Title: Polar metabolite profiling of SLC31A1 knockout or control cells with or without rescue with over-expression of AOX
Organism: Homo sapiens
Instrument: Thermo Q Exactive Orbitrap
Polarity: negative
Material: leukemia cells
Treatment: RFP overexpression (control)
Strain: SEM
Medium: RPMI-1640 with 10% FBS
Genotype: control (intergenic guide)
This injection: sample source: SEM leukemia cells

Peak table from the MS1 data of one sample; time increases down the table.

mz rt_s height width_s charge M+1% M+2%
307.068 424 2.6e5 21 - - -
317.052 424 2.4e5 20 - - -
273.062 424 2.4e5 18 - - -
423.059 424 1.9e5 20 - - -
349.078 424 1.9e5 27 - - -
290.032 424 1.8e5 16 - - -
122.007 424 1.5e5 24 - - -
503.049 424 1.4e5 12 - - -
431.065 424 1.0e5 13 - - -
345.065 424 9.6e4 18 - - -
101.061 424 8.9e4 9 - - -
305.052 425 6.5e5 44 1 18 -
120.070 425 6.1e5 19 - - -
71.014 425 6.0e5 10 - - -
76.012 425 4.2e5 18 - - -
137.105 425 2.0e5 19 - - -
557.021 425 1.9e5 11 - - -
389.090 425 1.6e5 12 - - -
176.028 425 1.4e5 55 - - -
301.057 425 1.4e5 17 - - -
485.078 425 1.3e5 16 - - -
625.064 425 1.1e5 9 - - -
124.988 425 1.1e5 19 - - -
477.070 425 1.0e5 9 - - -
463.080 425 1.0e5 23 - - -
364.042 425 1.0e5 7 - - -
151.040 425 9.3e4 6 - - -
144.002 425 9.2e4 7 - - -
256.046 425 8.9e4 3 - - -
299.042 425 8.3e4 9 - - -
467.069 425 7.9e4 10 - - -
74.991 425 7.6e4 10 - - -
343.067 426 1.5e5 23 - - -
303.036 427 1.6e6 43 - - -
275.041 427 9.1e5 20 - - -
231.051 427 7.4e5 31 1 19 -
245.030 427 4.3e5 22 - - -
136.041 427 2.9e5 57 - - -
237.062 427 2.2e5 21 - - -
125.007 427 1.8e5 66 - - -
213.041 427 1.4e5 27 - - -
189.004 427 1.1e5 9 - - -
270.102 427 1.0e5 3 - - -
185.010 427 9.8e4 9 - - -
386.973 427 9.4e4 15 - - -
254.016 427 8.7e4 4 - - -
285.025 427 8.2e4 10 - - -
405.028 428 1.3e5 16 - - -
627.063 428 8.3e4 9 - - -
113.024 428 7.6e5 16 - - -
271.046 428 2.9e5 13 - - -
200.998 428 2.8e5 64 - - -
197.031 428 2.4e5 13 - - -
73.029 428 2.0e5 67 - - -
154.996 428 1.7e5 10 - - -
261.075 428 1.6e5 6 - - -
123.015 428 1.4e5 22 - - -
77.013 428 1.3e5 13 - - -
251.077 428 1.3e5 17 - - -
100.012 428 9.4e4 7 - - -
241.021 429 4.3e5 10 - - -
261.085 429 9.8e4 24 - - -
201.041 430 1.2e6 58 - - -
230.011 430 1.1e6 12 1 17 -
217.036 430 7.5e5 37 - - -
135.030 430 6.2e5 48 - - -
150.002 430 3.6e5 19 - - -
151.061 430 3.5e5 15 - - -
125.024 430 3.0e5 49 - - -
167.005 430 2.7e5 48 - - -
161.036 430 1.8e5 54 - - -
139.005 430 1.6e5 15 - - -
225.041 430 1.6e5 36 - - -
212.003 430 1.4e5 53 - - -
197.977 430 1.1e5 10 - - -
171.067 430 1.1e5 10 - - -
269.030 430 7.7e4 7 - - -
233.048 431 5.9e5 10 1 10 -
261.091 431 1.3e5 27 - - -
261.033 431 1.2e5 22 - - -
563.109 431 1.2e5 10 - - -
293.052 431 1.6e6 45 - - -
461.075 431 1.6e6 23 1 22 -
380.987 431 1.2e6 39 - - -
243.051 431 1.0e6 31 - - -
127.004 431 1.0e6 19 - - -
351.012 431 7.3e5 56 1 19 -
141.020 431 7.3e5 39 - - -
153.020 431 6.9e5 25 - - -
189.022 431 6.7e5 12 - - -
368.011 431 4.5e5 45 - - -
460.079 431 4.2e5 22 - - -
183.030 431 3.9e5 45 - - -
159.030 431 3.4e5 24 - - -
193.036 431 3.1e5 48 - - -
143.035 431 2.8e5 33 - - -
469.084 431 2.7e5 22 1 19 -
221.031 431 2.4e5 33 - - -
199.025 431 2.3e5 27 - - -
188.025 431 1.7e5 7 - - -
241.036 431 1.5e5 10 - - -
144.030 431 1.4e5 55 - - -
191.029 431 1.4e5 6 - - -
382.983 431 1.1e5 19 - - -
493.064 431 9.6e4 17 - - -
185.082 431 8.9e4 7 - - -
371.063 431 8.0e4 30 - - -
410.058 431 8.0e4 21 - - -
254.015 431 7.6e4 4 - - -
573.092 431 7.1e4 21 - - -
85.030 433 1.2e6 45 - - -
259.046 433 1.0e6 39 1 8 -
215.020 433 4.1e5 42 - - -
105.023 433 2.4e5 16 - - -
214.036 433 2.2e5 15 - - -
195.030 433 1.1e5 15 - - -
109.029 433 1.1e5 31 - - -
104.990 433 1.0e5 6 - - -
130.051 433 8.7e4 6 - - -
200.986 433 8.3e4 6 - - -
106.023 434 1.0e6 25 - - -
112.988 434 7.7e5 10 - - -
453.089 434 7.3e5 21 1 22 -
531.117 434 5.4e5 19 1 22 9
487.095 434 4.3e5 19 1 16 -
369.003 434 2.7e5 50 1 21 -
425.058 434 2.0e5 24 - - -
137.025 434 1.8e5 60 - - -
260.054 434 1.7e5 15 - - -
279.036 434 1.3e5 21 - - -
253.003 434 1.3e5 4 - - -
530.121 434 1.2e5 25 - - -
242.177 434 1.1e5 29 - - -
475.070 434 1.1e5 19 - - -
405.048 434 9.3e4 6 - - -
347.044 434 8.7e4 4 - - -
356.056 434 8.4e4 12 - - -
535.113 434 7.1e4 16 - - -
180.067 436 1.6e6 15 1 11 -
87.009 436 1.0e6 21 - - -
187.025 436 5.9e5 45 - - -
157.124 436 3.3e5 61 - - -
345.084 436 3.2e5 40 1 23 -
187.098 436 2.5e5 25 - - -
127.040 436 2.1e5 30 - - -
146.025 436 1.5e5 44 - - -
393.068 436 1.4e5 28 1 20 -
189.091 436 1.3e5 10 - - -
244.055 436 1.3e5 22 - - -
545.114 436 1.3e5 14 - - -
129.031 436 1.1e5 30 - - -
260.992 437 1.6e6 3 - - -
586.993 437 1.5e6 3 1 27 13
110.991 437 1.3e6 6 - - -
275.013 437 1.3e6 3 - - -
261.981 437 1.0e6 4 - - -
228.013 437 8.9e5 3 - - -
362.993 437 8.8e5 3 1 16 -
232.974 437 7.5e5 6 - - -
218.036 437 6.9e5 22 - - -
426.937 437 6.3e5 3 1 17 15
242.982 437 6.2e5 6 - - -
233.982 437 6.1e5 6 - - -
304.037 437 5.8e5 19 - - -
287.058 437 5.1e5 24 - - -
135.986 437 4.2e5 4 - - -
409.044 437 4.2e5 3 - - -
242.029 437 3.5e5 27 - - -
277.995 437 3.0e5 4 - - -
398.957 437 2.9e5 4 - - -
323.044 437 2.6e5 3 - - -
416.948 437 2.4e5 4 - - -
245.016 437 2.2e5 4 - - -
241.021 437 1.9e5 4 - - -
154.048 437 1.8e5 16 - - -
197.977 437 1.7e5 7 - - -
151.994 437 1.6e5 19 - - -
199.171 437 1.4e5 48 - - -
286.061 437 1.4e5 21 - - -
136.994 437 1.3e5 12 - - -
105.048 437 1.3e5 24 - - -
335.043 437 1.3e5 4 - - -
152.036 437 1.1e5 19 - - -
172.958 437 1.1e5 6 - - -
243.032 437 1.1e5 7 - - -
657.035 437 1.0e5 4 - - -
318.052 437 1.0e5 4 - - -
167.035 437 1.0e5 25 - - -
362.041 437 9.8e4 3 - - -
408.048 437 8.8e4 4 - - -
288.975 437 7.8e4 3 - - -
625.953 437 7.6e4 4 - - -
96.009 438 1.4e5 38 - - -
101.061 438 1.0e5 9 - - -
293.176 438 8.4e4 45 - - -
284.268 438 7.4e4 10 - - -
111.009 440 1.6e6 41 1 7 -
143.108 440 2.7e5 61 - - -
88.988 440 2.0e5 57 - - -
148.033 440 1.6e5 57 - - -
